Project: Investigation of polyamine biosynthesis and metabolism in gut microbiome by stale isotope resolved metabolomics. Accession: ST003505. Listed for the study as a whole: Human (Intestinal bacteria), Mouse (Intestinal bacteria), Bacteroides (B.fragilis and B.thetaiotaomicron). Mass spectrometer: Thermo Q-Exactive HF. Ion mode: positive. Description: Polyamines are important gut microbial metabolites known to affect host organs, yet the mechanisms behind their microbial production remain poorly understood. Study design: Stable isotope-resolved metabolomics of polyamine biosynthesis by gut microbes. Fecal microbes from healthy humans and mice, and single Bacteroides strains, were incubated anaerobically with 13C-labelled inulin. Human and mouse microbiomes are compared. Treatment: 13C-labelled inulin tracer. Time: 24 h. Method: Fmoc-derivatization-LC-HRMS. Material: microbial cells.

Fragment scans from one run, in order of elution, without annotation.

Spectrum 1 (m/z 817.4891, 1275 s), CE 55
MZ: 671.7957,557.4590,497.4291,300.0806
Intensity: 88,100,90,80

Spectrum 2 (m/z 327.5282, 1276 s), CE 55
MZ: 229.3072,192.9716,143.6951,142.2081,95.9401,81.5855,76.8632,76.8511,69.8326,61.1076
Intensity: 96,88,96,85,82,85,80,100,94,83

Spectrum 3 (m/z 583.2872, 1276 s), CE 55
MZ: 346.0198,173.5074,99.3182,85.2194,75.5674,58.3760,56.0983,55.5570,51.3244
Intensity: 86,100,91,79,91,76,70,75,68

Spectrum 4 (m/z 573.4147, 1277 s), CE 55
MZ: 210.0729,178.8036,170.4780,143.2888,126.3358,96.8162,71.3043,64.7133,64.7098,50.7322
Intensity: 76,81,91,92,78,100,80,77,78,78

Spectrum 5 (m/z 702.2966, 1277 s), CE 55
MZ: 646.5641,545.9382,436.5285,53.8929
Intensity: 99,100,96,89

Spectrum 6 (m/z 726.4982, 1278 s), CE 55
MZ: 681.2524,599.0756,510.6639,101.8898,64.0846
Intensity: 100,96,86,73,76

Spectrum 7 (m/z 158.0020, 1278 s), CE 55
MZ: 136.0934,54.3056,53.3476
Intensity: 100,89,76

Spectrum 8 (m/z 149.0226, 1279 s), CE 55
MZ: 141.2091,132.4641,124.3850,101.3759,100.3153,95.6210,81.1777,63.1555,54.4922
Intensity: 100,81,94,96,79,83,72,73,71

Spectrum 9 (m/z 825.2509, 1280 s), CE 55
MZ: 622.4523,617.7783,161.9674,86.9150
Intensity: 100,83,79,77

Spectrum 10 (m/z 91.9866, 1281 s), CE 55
MZ: 60.5419,54.1883,54.1270,53.7620
Intensity: 100,92,97,84

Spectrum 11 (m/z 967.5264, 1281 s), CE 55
MZ: 772.4310,730.6946,481.3338,474.6807,456.2809,373.6530,257.3051,216.7741,189.8662
Intensity: 100,80,84,76,81,76,77,72,84

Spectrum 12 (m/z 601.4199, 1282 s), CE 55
MZ: 343.9788,204.5051,130.7212,111.6072,84.6523,76.0601
Intensity: 75,81,100,59,65,64

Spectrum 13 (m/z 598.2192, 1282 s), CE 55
MZ: 136.1664,135.3309,124.7085,116.5024,114.5843,109.4556,78.9798,69.8148,52.7644,51.0269
Intensity: 93,76,69,100,87,81,67,86,58,64

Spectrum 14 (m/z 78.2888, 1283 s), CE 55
MZ: 60.3860,55.6320
Intensity: 98,100

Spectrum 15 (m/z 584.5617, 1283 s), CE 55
MZ: 423.8692,336.5199,186.8159,160.5608,84.5403,74.3232,62.7306,57.1601,57.1572
Intensity: 98,98,100,87,88,79,81,95,91

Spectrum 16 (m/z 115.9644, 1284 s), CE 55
MZ: 96.7835,65.8187,63.0817,62.9721,57.2797,54.2822,51.4982
Intensity: 93,100,82,82,93,91,85

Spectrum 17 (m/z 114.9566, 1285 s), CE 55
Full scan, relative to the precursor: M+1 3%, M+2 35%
MZ: 110.9588,93.0370,92.9485,90.9481,75.0267,74.9381,73.9304,59.0499,57.9356,55.0551
Intensity: 13,100,24,13,13,23,42,15,40,34

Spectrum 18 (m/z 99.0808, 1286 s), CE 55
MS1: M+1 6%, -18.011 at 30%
MZ: 96.6248,80.9184,63.8631,54.3658
Intensity: 100,97,76,85

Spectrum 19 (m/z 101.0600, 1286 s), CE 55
MZ: 83.8109,78.7714,77.5582,73.2101,68.5038,60.3883,57.3507
Intensity: 100,85,89,83,82,86,84

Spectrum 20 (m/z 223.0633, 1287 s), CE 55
MZ: 129.1622,56.8645
Intensity: 100,100

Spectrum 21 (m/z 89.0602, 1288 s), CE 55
MZ: 81.8127,59.5271,56.8296,55.4528,51.3502
Intensity: 100,91,78,81,77

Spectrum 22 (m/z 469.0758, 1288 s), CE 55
MZ: 233.7220,113.1504,110.5492,103.4946,91.3958,51.5870
Intensity: 100,95,85,89,86,81

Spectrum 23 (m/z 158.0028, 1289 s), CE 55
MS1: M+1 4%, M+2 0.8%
MZ: 148.0182,125.0025,120.0236,108.9584,106.9921,97.0079,90.9481,78.9976,72.9378,55.9352
Intensity: 8,52,15,7,17,100,11,10,8,36

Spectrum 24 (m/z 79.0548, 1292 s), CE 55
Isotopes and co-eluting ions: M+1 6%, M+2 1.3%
MZ: 79.0548,77.0392,63.9985,61.0114,57.9356,55.0187,54.0428,53.0395
Intensity: 100,5,4,1,1,2,1,26

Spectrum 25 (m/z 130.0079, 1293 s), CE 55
MZ: 125.9609,120.0236,107.9506,97.0079,89.9403,88.1125,78.9976,72.9377,71.9299,55.9353
Intensity: 6,10,8,52,8,100,12,8,15,37

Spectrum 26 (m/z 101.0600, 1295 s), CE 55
MZ: 72.9460,71.1509,67.7937,64.7143,61.8122,59.1148
Intensity: 82,97,100,82,88,78

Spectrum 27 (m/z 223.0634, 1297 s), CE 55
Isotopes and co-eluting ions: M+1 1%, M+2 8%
MZ: 214.9854,209.0110,207.0311,178.9712,169.0345,155.9745,114.0734,91.0579,73.0474,55.9352
Intensity: 12,31,17,16,18,10,13,100,19,10

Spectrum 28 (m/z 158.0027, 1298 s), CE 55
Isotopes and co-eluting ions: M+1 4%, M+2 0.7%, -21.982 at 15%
MZ: 146.9613,128.9506,125.0026,106.9922,97.0080,90.9481,78.9976,72.9378,71.9300,55.9352
Intensity: 7,10,47,22,100,9,29,28,6,54

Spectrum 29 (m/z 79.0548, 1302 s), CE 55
MZ: 71.8926,67.2735,58.2333,56.4810,51.1467
Intensity: 84,83,100,85,82

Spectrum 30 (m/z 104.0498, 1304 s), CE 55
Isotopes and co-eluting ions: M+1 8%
MZ: 97.7478,91.1666,89.6655,74.5174
Intensity: 86,90,100,100

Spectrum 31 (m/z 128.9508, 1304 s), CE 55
MZ: 122.1818,103.5566
Intensity: 100,95

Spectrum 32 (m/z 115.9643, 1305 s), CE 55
MZ: 97.0079,93.0370,92.9485,81.0007,75.0267,74.9381,70.0658,59.0499,57.9356,55.0551
Intensity: 40,100,8,5,16,8,4,7,5,13

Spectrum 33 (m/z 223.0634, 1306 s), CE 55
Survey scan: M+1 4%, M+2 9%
MZ: 214.9845,210.0124,209.0113,207.0321,196.9753,171.0131,169.0344,93.0704,91.0578,73.0474
Intensity: 4,11,100,11,4,4,15,4,50,31

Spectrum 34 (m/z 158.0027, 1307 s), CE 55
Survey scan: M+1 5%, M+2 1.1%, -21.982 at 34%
MZ: 146.9612,128.9507,125.0025,106.9922,97.0080,90.9481,78.9976,72.9378,71.9299,55.9353
Intensity: 7,13,36,19,100,12,35,36,8,67

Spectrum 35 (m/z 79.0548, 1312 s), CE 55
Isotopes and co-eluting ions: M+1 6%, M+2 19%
MZ: 76.5836,68.0043,62.4873,61.2561,56.1370,53.8175
Intensity: 83,84,100,83,76,76

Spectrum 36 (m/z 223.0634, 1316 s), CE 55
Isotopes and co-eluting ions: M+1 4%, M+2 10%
MZ: 214.9855,210.0119,209.0113,207.0313,196.9751,169.0342,93.0702,91.0578,73.0474
Intensity: 10,13,100,3,4,6,5,46,25

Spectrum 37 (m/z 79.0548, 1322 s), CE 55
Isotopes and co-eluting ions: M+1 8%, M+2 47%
MZ: 79.0548,77.0392,63.9985,55.0188,54.0427,53.0394,51.0238,50.0160
Intensity: 100,4,2,2,1,33,4,1

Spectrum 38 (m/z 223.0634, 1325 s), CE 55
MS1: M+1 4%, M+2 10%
MZ: 210.0121,209.0112,207.0311,169.0340,91.0578,75.0266,73.0475
Intensity: 16,100,9,9,46,4,28

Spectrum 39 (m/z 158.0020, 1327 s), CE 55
MZ: 146.9612,128.9506,125.0025,106.9921,97.0079,90.9481,78.9976,72.9378,71.9299,55.9352
Intensity: 9,14,47,17,100,13,21,30,7,63

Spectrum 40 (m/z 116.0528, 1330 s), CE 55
MZ: 74.0759,67.2427
Intensity: 93,100

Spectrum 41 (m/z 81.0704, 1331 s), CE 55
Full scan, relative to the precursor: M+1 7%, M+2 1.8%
MZ: 59.3418,58.0605,52.8670
Intensity: 92,89,100

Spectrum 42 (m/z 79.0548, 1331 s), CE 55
MZ: 79.0548,77.0392,63.9986,55.0187,54.0428,53.0395,51.0238,50.0160
Intensity: 100,5,1,2,1,34,5,2

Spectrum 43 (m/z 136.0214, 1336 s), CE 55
MZ: 98.6755,56.5744,56.4281
Intensity: 100,85,74

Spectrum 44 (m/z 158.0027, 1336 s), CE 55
MZ: 137.8242,90.1450,74.7142,70.0565,56.7767,56.7394,54.7639,51.4478,50.1507
Intensity: 96,91,85,82,90,84,100,78,91

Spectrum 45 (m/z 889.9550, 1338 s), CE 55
MZ: 726.0504,555.0562,456.2990,432.8972
Intensity: 95,100,85,90

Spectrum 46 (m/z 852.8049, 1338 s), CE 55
MZ: 536.3204,320.1782,263.9095,248.8333,102.9390
Intensity: 100,89,84,82,82

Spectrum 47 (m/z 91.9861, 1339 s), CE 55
MZ: 70.0483,54.8466
Intensity: 93,100

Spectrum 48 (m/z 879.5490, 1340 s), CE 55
MZ: 540.8798,386.4685,330.9910,222.1271,183.7827,151.9102
Intensity: 97,81,99,91,100,99

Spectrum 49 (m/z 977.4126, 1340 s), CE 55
MZ: 907.1162,666.2480,484.1020,112.0869,78.0325
Intensity: 99,100,98,92,67

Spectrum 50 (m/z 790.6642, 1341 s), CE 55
MZ: 627.2925,599.1021,410.5031,390.7012,166.8419,55.9134
Intensity: 79,73,69,100,67,54

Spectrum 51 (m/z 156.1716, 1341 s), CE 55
MZ: 149.5231,149.4448,115.2072,65.5255,56.3322,55.8342,53.3427
Intensity: 88,94,82,100,83,75,74

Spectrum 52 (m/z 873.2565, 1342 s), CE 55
MZ: 249.7644,115.4723,92.7169,84.0540,74.8364
Intensity: 100,87,93,87,87

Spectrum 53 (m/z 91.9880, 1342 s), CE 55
MZ: 80.4669,79.8550,59.8907,57.0525
Intensity: 99,100,89,86

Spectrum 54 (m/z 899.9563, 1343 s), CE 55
MZ: 790.1890,687.5739,676.4374,91.9653,76.9251
Intensity: 97,100,84,69,71

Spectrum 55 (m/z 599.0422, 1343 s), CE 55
MZ: 331.7237,302.9457,297.6944,207.0627,128.0088,59.0718
Intensity: 88,94,88,100,81,71

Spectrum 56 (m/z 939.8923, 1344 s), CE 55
MZ: 756.6962,740.0620,632.7635,493.1929,368.7180,366.1299,239.0534,239.0298,101.8673,73.0532
Intensity: 76,89,100,90,89,67,69,68,70,71

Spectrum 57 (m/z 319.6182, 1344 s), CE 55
MZ: 106.1817,104.1813,98.1581,83.8458,79.3398,57.8221
Intensity: 100,94,92,97,90,85

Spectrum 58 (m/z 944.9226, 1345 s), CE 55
MZ: 538.0788,501.4230,498.5868,202.2447,192.1337,166.1794,152.0669,113.0775
Intensity: 100,90,80,71,67,76,76,67

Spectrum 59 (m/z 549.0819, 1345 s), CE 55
MZ: 454.1182,192.7806,111.0078,74.9831,60.0854
Intensity: 98,97,100,81,87

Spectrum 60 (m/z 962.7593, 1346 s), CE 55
MZ: 672.8293,344.0573,326.7666,297.8932,91.1077,71.9199,71.0856
Intensity: 100,91,98,92,87,82,89

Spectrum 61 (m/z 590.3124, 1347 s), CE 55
MZ: 464.1309,86.9550,84.7476,73.5926,60.8066,56.8652,50.3521
Intensity: 100,75,83,77,77,75,94

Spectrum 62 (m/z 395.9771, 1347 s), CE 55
MZ: 273.1648,198.7750,189.9270,121.1134,97.0948
Intensity: 84,83,100,84,69

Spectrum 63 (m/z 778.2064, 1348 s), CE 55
MZ: 751.1397,414.9944,402.8148,355.6991,69.9446
Intensity: 90,100,92,88,79

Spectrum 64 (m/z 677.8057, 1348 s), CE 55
MZ: 418.0406,141.9035,126.3793,96.4889,73.6722,56.6741
Intensity: 100,80,80,79,74,84

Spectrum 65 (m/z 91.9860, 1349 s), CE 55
MZ: 71.0985,55.1302
Intensity: 80,100

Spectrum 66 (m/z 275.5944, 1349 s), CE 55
MZ: 241.8830,143.7080,82.6535,74.9299,74.8703,72.1786,64.4701
Intensity: 92,96,100,89,95,84,86

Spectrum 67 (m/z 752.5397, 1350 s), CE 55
MZ: 110.8707,108.0747,80.9255,63.9342
Intensity: 100,89,82,74

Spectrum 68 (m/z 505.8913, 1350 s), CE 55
MZ: 150.5093,141.6945,116.0837,115.4066,109.7004,103.2177,98.8179,85.7755,56.0531,52.8054
Intensity: 92,99,91,86,90,100,99,98,81,89

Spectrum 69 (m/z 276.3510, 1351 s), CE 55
MZ: 176.3231,119.2055,74.0347,68.0638
Intensity: 97,100,82,84

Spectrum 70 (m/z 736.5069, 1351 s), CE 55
MZ: 635.9509,453.1603,142.0570,96.8901,90.0324,72.0455,59.9768
Intensity: 80,100,79,76,76,75,70

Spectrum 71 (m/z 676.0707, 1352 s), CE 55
MZ: 459.0118,197.9648,100.8934,83.9911
Intensity: 100,83,77,75

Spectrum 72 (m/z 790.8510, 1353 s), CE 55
MZ: 723.3878,308.5961,106.2303
Intensity: 100,94,88

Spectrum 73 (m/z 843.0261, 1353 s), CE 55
MZ: 793.7775,356.0456,335.8868,179.7323,120.8169,99.6820,63.2309
Intensity: 100,85,85,81,91,80,90

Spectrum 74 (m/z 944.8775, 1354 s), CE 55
MZ: 664.9794,370.0608,309.0688,197.9113,85.0418
Intensity: 100,69,64,80,62

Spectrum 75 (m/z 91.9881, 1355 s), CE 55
MZ: 73.9838,59.6314,57.6103,55.7078,51.7402
Intensity: 100,96,81,94,81

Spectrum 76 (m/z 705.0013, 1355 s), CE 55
MZ: 678.8466,640.8782,559.1105,545.4857,437.0385,261.2887,198.1403
Intensity: 100,78,87,100,94,91,82

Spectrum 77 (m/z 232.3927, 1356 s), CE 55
MZ: 206.7736,167.0077,166.9210,142.0804,103.9417,62.0948
Intensity: 90,96,85,100,85,85

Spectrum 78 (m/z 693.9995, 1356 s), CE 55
MZ: 517.9555,438.0706,258.1776,141.8742,65.9846
Intensity: 100,99,93,86,97

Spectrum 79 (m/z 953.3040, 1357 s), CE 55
MZ: 488.4428,373.4145,320.9213,292.0553,195.2159
Intensity: 90,86,94,94,100

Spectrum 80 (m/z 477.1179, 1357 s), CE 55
MZ: 292.6744,283.7220,122.5759,63.7503,59.6799,52.0205
Intensity: 100,95,96,70,65,67

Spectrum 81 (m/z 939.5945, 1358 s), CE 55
MZ: 785.8041,763.9380,750.3297,183.0454,77.9370
Intensity: 78,86,100,76,78

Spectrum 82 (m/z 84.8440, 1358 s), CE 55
MZ: 79.1980,55.8540,55.0412
Intensity: 93,92,100

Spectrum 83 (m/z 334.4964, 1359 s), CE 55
MZ: 264.9370,192.0173,118.8334,103.0708,63.0451,51.0494
Intensity: 98,100,99,93,83,82

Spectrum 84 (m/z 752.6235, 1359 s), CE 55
MZ: 544.2530,208.9153,181.0596,172.0267,162.0000,135.8346
Intensity: 100,100,94,94,85,84

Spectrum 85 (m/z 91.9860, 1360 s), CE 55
MZ: 75.0201,72.6943,54.8660
Intensity: 100,82,82

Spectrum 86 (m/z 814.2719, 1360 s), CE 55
MZ: 618.5620,527.9480,135.6156,117.3401,106.4987,89.1647,60.8427
Intensity: 100,87,73,91,79,96,73

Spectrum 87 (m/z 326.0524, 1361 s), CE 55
MZ: 279.8402,237.3295,148.4994,144.7415,87.9317,56.9423,54.3287
Intensity: 100,79,70,72,78,55,63

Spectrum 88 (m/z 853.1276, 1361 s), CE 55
MZ: 831.6610,735.8945,438.2468,133.9023,111.1238
Intensity: 89,89,90,100,92

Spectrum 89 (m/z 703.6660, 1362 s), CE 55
MZ: 480.8600,440.6645,311.0217,82.1047,51.9908
Intensity: 100,78,74,62,73

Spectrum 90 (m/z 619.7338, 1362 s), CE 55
MZ: 469.3008,392.3190,232.9435,157.1322,141.9220,55.0241
Intensity: 84,100,79,75,81,90

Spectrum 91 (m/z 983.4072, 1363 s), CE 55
MZ: 883.2361,866.3496,621.3476,390.8344,361.8049,328.1766
Intensity: 100,87,85,98,81,74

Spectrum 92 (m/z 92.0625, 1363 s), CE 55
MZ: 89.2335,84.2691,55.4974
Intensity: 100,90,89

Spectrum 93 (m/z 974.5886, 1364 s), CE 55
MZ: 260.8299,193.5175,155.7628,147.0453,94.4670,89.7008,84.2032,69.3830
Intensity: 88,93,91,100,82,75,79,82

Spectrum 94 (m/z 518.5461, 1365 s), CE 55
MZ: 248.6967,227.3741,192.3469,139.1491,132.9252,60.0721,53.1761
Intensity: 99,90,86,100,94,100,75

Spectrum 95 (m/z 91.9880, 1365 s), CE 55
MZ: 70.9723,51.1354,50.8986
Intensity: 100,91,97

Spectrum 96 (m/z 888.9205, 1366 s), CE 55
MZ: 572.3353,359.3505,228.3786,169.7649,165.1413,133.7493,111.3116
Intensity: 95,100,80,79,77,85,80

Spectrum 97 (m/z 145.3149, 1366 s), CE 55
MZ: 136.6062,132.0099,130.3241,127.0604,70.3786,55.1804,52.7825,52.2806
Intensity: 92,97,98,99,93,89,82,100

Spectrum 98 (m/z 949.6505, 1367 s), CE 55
MZ: 327.4633,162.0941,126.4437,107.8265,84.9087,67.5881
Intensity: 100,84,93,95,82,71

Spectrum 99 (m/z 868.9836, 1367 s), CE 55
MZ: 581.2554,466.7403,147.8545,133.5402,67.5459
Intensity: 99,88,97,100,80

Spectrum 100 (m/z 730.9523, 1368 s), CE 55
MZ: 628.5618,522.5345,100.7820,79.2181,62.9157,57.5623
Intensity: 94,100,84,77,71,70
